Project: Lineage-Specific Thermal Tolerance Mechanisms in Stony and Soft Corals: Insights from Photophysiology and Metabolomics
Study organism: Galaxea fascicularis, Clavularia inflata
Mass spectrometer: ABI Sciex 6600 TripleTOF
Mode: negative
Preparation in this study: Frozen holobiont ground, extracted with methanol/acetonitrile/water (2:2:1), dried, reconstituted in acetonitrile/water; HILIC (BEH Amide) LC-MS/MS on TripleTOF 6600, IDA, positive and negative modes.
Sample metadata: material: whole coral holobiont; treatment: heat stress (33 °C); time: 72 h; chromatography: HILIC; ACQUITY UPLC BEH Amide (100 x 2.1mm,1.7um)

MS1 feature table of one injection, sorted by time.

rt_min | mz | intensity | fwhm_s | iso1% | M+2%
9.97 | 94.981 | 2.7e6 | 13 | - | -
9.97 | 86.000 | 2.6e6 | 10 | - | -
9.98 | 116.025 | 3.3e6 | 10 | - | -
9.98 | 98.025 | 2.8e6 | 5 | - | -
9.98 | 113.036 | 2.1e6 | 8 | - | -
9.98 | 254.961 | 5.8e5 | 19 | - | -
9.99 | 99.020 | 8.5e6 | 5 | - | -
9.99 | 128.968 | 2.4e6 | 11 | - | -
9.99 | 95.025 | 2.3e6 | 3 | - | -
9.99 | 105.046 | 2.0e6 | 9 | - | -
9.99 | 124.052 | 1.8e6 | 5 | - | -
10.00 | 106.041 | 8.7e6 | 5 | - | -
10.02 | 126.971 | 7.3e6 | 5 | - | -
10.04 | 93.009 | 6.3e6 | 9 | - | -
10.04 | 82.041 | 5.3e6 | 3 | - | -
10.05 | 109.041 | 2.6e6 | 13 | - | -
10.06 | 99.020 | 8.2e6 | 3 | - | -
10.06 | 95.025 | 2.3e6 | 5 | - | -
10.06 | 313.931 | 5.8e5 | 15 | - | -
10.07 | 112.015 | 3.1e6 | 5 | - | -
10.07 | 105.046 | 2.4e6 | 5 | - | -
10.10 | 82.041 | 5.0e6 | 7 | - | -
10.12 | 303.233 | 5.5e6 | 9 | 26 | -
10.12 | 301.217 | 2.4e6 | 3 | 23 | -
10.12 | 405.278 | 1.3e6 | 9 | 29 | -
10.12 | 275.202 | 9.3e5 | 3 | - | -
10.12 | 277.217 | 9.1e5 | 7 | - | -
10.12 | 403.262 | 5.1e5 | 5 | - | -
10.13 | 126.971 | 9.3e6 | 5 | - | -
10.13 | 99.020 | 7.7e6 | 3 | - | -
10.13 | 86.000 | 3.0e6 | 23 | - | -
10.13 | 98.025 | 2.9e6 | 9 | - | -
10.14 | 106.041 | 8.0e6 | 2 | - | -
10.14 | 412.250 | 1.1e6 | 3 | - | -
10.14 | 327.233 | 7.6e5 | 6 | - | -
10.14 | 486.250 | 7.3e5 | 4 | - | -
10.14 | 253.217 | 7.0e5 | 8 | - | -
10.14 | 470.255 | 6.1e5 | 5 | - | -
10.15 | 358.880 | 5.6e5 | 15 | - | -
10.17 | 112.015 | 2.9e6 | 5 | - | -
10.17 | 124.052 | 1.9e6 | 9 | - | -
10.18 | 82.041 | 5.7e6 | 3 | - | -
10.18 | 113.036 | 2.0e6 | 8 | - | -
10.18 | 336.899 | 1.4e6 | 19 | 27 | 17
10.18 | 194.940 | 6.1e5 | 18 | - | -
10.18 | 119.017 | 5.4e5 | 32 | - | -
10.19 | 255.233 | 2.7e6 | 10 | - | -
10.19 | 279.233 | 1.5e6 | 7 | - | -
10.19 | 281.249 | 1.3e6 | 7 | - | -
10.19 | 120.031 | 5.9e5 | 15 | - | -
10.20 | 106.005 | 2.1e6 | 20 | - | -
10.20 | 94.030 | 6.6e5 | 35 | - | -
10.21 | 118.041 | 2.4e6 | 27 | - | -
10.23 | 90.010 | 6.2e6 | 8 | - | -
10.23 | 82.030 | 4.3e6 | 31 | - | -
10.23 | 112.015 | 3.5e6 | 7 | - | -
10.23 | 105.046 | 3.2e6 | 17 | 7 | -
10.23 | 109.041 | 3.0e6 | 7 | - | -
10.23 | 272.883 | 7.6e5 | 5 | - | -
10.23 | 339.927 | 6.1e5 | 8 | - | -
10.24 | 82.041 | 5.4e6 | 15 | 5 | -
10.24 | 283.264 | 1.4e6 | 10 | - | -
10.24 | 276.932 | 1.1e6 | 15 | - | -
10.25 | 258.921 | 2.3e6 | 13 | - | -
10.25 | 198.954 | 6.5e5 | 12 | - | -
10.26 | 99.020 | 9.1e6 | 8 | - | -
10.26 | 86.025 | 2.2e6 | 33 | - | -
10.26 | 257.925 | 5.6e5 | 15 | - | -
10.26 | 343.899 | 5.5e5 | 11 | - | -
10.27 | 82.041 | 5.3e6 | 2 | - | -
10.28 | 94.981 | 9.8e6 | 10 | - | -
10.28 | 122.000 | 3.7e6 | 11 | - | -
10.28 | 76.970 | 3.1e6 | 11 | - | -
10.28 | 95.980 | 6.7e5 | 8 | - | -
10.33 | 95.025 | 2.9e6 | 45 | - | -
10.33 | 121.004 | 2.8e6 | 10 | - | -
10.33 | 81.046 | 1.0e6 | 49 | - | -
10.34 | 122.000 | 6.5e6 | 7 | - | -
10.34 | 96.009 | 1.4e6 | 27 | - | -
10.35 | 99.020 | 8.8e6 | 13 | - | -
10.35 | 109.004 | 5.5e6 | 13 | - | -
10.35 | 103.015 | 4.8e6 | 15 | - | -
10.35 | 120.057 | 2.8e6 | 96 | - | -
10.35 | 109.041 | 2.8e6 | 29 | - | -
10.36 | 112.015 | 3.3e6 | 11 | - | -
10.40 | 108.020 | 6.9e6 | 17 | - | -
10.40 | 110.000 | 2.5e6 | 21 | - | -
10.40 | 104.025 | 2.0e6 | 20 | - | -
10.43 | 184.938 | 5.3e5 | 29 | - | -
10.45 | 82.041 | 4.5e6 | 7 | - | -
10.45 | 82.030 | 3.3e6 | 5 | - | -
10.45 | 121.004 | 3.3e6 | 7 | - | -
10.46 | 108.020 | 6.9e6 | 6 | - | -
10.46 | 107.036 | 2.6e6 | 29 | - | -
10.46 | 304.812 | 1.2e6 | 22 | - | -
10.47 | 122.000 | 7.2e6 | 12 | - | -
10.47 | 109.004 | 6.2e6 | 4 | - | -
10.49 | 94.981 | 3.3e6 | 5 | - | -
10.50 | 188.398 | 3.1e6 | 19 | - | -
10.52 | 305.820 | 7.5e5 | 23 | - | -
